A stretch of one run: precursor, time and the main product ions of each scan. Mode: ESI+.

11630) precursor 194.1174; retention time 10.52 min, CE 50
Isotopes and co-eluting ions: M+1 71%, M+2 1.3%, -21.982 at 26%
58.0652 31
107.0493 22
135.0440 100
183.7928 8
194.1171 50

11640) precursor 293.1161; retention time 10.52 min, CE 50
80.4229 94
112.9492 96
147.5733 100
151.4846 95
160.4043 88

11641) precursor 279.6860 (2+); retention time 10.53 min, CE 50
70.1579 77
77.9955 86
83.7288 85
91.5955 83
212.2507 87
274.3562 91
315.0195 100
326.6548 98

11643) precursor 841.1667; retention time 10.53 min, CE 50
110.0713 100
124.6520 58
251.1816 56
321.6205 59

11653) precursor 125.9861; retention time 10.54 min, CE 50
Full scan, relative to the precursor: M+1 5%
81.0339 16
84.9534 12
84.9600 18
108.0444 100

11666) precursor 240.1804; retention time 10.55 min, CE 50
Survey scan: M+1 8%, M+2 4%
51.8027 81
51.9247 72
72.8724 80
84.9458 69
94.6076 68
94.7210 80
94.7591 67
136.0022 70
180.4673 100

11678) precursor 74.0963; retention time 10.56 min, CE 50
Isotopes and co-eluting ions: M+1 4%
46.0651 11
74.0965 100

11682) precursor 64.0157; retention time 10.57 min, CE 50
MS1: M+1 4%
48.1169 100

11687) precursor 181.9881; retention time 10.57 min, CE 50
96.9719 39
98.0965 28
139.1232 100
169.6247 22

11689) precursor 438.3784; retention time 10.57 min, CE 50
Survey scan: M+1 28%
75.3891 76
86.1078 84
122.7689 100

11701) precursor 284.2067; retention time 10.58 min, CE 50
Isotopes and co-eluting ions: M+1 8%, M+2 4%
53.4925 89
69.6500 86
80.1792 87
82.6246 96
90.9402 88
141.0882 98
241.9494 100

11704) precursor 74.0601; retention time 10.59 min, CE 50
46.0651 100
74.0601 7

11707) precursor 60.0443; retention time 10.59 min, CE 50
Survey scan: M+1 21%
43.0178 31
56.0284 1
60.0444 100

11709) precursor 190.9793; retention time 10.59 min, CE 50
59.4548 92
74.3262 92
77.3951 97
82.2396 100
137.6583 96
155.5076 84

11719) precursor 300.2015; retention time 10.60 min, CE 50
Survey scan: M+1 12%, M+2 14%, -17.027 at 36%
78.0581 99
85.9796 85
173.9784 85
296.3344 100

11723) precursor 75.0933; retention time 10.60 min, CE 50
46.0650 91
47.0621 28
47.0684 100
56.5508 31
60.9522 30
61.7225 31

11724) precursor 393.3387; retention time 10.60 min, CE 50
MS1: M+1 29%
130.0225 18
251.1668 28
322.2521 100
347.3468 16

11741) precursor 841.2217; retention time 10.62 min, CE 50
110.0715 100
120.0816 40
129.1024 35
258.2021 28
435.9917 32

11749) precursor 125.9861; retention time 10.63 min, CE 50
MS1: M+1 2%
52.0497 15
80.0498 20
98.0451 17
108.0443 100

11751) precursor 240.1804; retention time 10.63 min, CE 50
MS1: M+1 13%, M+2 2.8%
77.2262 87
88.1319 83
119.6577 90
123.6100 90
229.9249 100

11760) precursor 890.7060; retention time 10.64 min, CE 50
969.4623 97
2314.1846 100

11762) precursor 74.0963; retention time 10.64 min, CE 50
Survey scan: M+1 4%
46.0651 11
74.0964 100

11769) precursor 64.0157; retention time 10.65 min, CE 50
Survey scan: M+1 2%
46.1578 87
50.6437 88
54.9463 83
55.0501 100

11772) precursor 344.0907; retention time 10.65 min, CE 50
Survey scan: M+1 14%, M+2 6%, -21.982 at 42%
165.0645 32
241.0669 51
269.0589 36
288.8890 27
344.0904 100

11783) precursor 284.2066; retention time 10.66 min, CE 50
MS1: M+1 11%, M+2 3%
66.4603 83
79.4045 95
91.3605 99
104.8915 100
106.5372 99

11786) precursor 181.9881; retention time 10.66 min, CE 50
55.4182 32
63.0550 25
65.1927 29
83.6874 27
129.9740 28
135.3100 25
139.1232 100
153.2384 26

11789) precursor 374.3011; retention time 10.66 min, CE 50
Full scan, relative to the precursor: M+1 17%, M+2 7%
59.5870 96
72.4773 100
136.6875 80
317.6944 80

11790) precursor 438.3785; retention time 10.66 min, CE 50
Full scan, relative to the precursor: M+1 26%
69.9755 94
83.1296 93
87.2802 90
89.1215 90
94.1970 90
118.4625 95
305.1127 100

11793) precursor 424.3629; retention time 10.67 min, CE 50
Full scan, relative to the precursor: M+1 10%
59.9033 100
107.2955 82
113.2186 86
163.1770 81
224.3692 76
263.5384 78
359.1118 80

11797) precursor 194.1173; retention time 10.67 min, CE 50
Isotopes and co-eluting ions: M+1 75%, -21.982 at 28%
58.0653 20
107.0493 23
135.0440 100
186.0658 7
194.1177 59

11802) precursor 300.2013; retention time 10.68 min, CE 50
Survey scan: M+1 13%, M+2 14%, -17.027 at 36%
52.8691 73
61.8287 81
84.7527 81
89.0603 100
91.7381 99
104.8938 77
178.0437 85

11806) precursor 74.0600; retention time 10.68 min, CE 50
46.0651 100
74.0603 6

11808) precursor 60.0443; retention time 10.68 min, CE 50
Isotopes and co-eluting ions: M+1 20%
42.0338 2
43.0178 32
60.0444 100

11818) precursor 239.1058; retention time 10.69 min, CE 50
70.0653 19
89.0598 53
131.1181 35
185.2375 18
195.0803 21
239.1074 100

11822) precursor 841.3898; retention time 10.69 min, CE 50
110.0715 100
120.0808 26
129.1023 27
231.0729 31
294.0790 28
368.3197 26
368.3779 27
425.0903 28
665.7764 34

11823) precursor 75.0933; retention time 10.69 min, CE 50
43.6485 32
46.0650 90
47.0683 100

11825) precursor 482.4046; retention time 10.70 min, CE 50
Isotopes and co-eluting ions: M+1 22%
89.0601 100
235.2021 78
254.0019 81
282.7752 81
349.1494 76

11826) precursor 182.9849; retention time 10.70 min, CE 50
46.1853 93
53.9267 100
96.3420 93
164.1908 99

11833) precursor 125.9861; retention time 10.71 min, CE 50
62.8473 12
108.0444 100
113.2874 13

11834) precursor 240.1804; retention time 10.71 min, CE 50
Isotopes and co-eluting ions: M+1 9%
50.2095 100
79.5166 80
92.8175 88
112.1953 85
184.7425 91
191.0504 80
200.8415 79
228.4315 81
237.0140 88

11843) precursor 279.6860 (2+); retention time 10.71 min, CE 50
283.1830 88
294.8140 89
315.8288 95
352.9313 100
361.2311 89

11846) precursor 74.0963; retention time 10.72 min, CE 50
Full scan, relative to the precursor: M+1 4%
46.0651 11
74.0964 100

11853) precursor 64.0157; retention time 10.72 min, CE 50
54.4548 82
57.7184 100

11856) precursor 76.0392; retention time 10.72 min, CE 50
50.4144 45
59.3362 40
63.0716 53
67.3388 44
76.0394 100

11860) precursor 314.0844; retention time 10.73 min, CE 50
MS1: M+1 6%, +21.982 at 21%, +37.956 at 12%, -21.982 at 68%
69.1718 71
97.2038 69
101.1810 73
152.8839 70
228.4206 100

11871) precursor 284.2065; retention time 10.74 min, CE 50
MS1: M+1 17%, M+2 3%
50.0715 89
64.7474 100
69.5565 81
80.7348 92

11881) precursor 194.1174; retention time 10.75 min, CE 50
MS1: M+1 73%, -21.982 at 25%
58.0652 27
106.8614 7
107.0493 24
135.0439 100
194.1178 63

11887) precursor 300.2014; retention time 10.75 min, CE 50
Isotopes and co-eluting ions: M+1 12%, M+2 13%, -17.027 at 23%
69.3044 86
71.5597 96
98.2201 89
132.9306 100
172.6349 99

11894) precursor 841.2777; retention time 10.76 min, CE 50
798.4398 100

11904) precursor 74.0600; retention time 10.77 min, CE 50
46.0651 100
74.0600 6

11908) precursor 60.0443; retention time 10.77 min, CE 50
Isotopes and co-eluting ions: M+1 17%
41.4984 1
42.0338 3
43.0178 34
60.0443 100

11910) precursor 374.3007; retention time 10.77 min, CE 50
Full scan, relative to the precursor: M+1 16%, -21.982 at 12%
71.7881 82
131.6871 100
161.9837 82

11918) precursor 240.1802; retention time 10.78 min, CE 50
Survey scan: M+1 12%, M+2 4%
56.1709 86
63.9586 97
71.4069 100
94.4059 90
202.5504 82
211.3635 94

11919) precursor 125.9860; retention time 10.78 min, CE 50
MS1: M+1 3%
50.7398 12
64.2486 10
72.3463 11
83.5343 10
91.8973 11
108.0443 100

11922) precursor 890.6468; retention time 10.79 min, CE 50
890.7617 100
4263.7373 89
5284.1206 72

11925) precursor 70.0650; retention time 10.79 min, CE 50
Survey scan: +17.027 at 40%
53.5499 13
70.0651 100

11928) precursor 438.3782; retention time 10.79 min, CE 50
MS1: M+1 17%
61.4742 88
71.2244 100
71.4820 94
75.8705 82
85.1763 95
88.0507 94
99.7954 88
306.6792 94

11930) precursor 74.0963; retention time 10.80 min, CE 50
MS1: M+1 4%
46.0651 12
74.0964 100

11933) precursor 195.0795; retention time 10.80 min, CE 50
45.0334 76
89.0600 23
99.0916 20
136.0474 20
152.0379 26
195.0779 100

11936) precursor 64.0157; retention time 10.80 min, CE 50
45.9059 92
54.3508 97
54.6842 100

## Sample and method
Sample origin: Homo sapiens (uninfected)
Instrument: Thermo Orbitrap Exploris 240
Dose: 41 µM
Material: red blood cells
Health: uninfected
Time: 12 h
Run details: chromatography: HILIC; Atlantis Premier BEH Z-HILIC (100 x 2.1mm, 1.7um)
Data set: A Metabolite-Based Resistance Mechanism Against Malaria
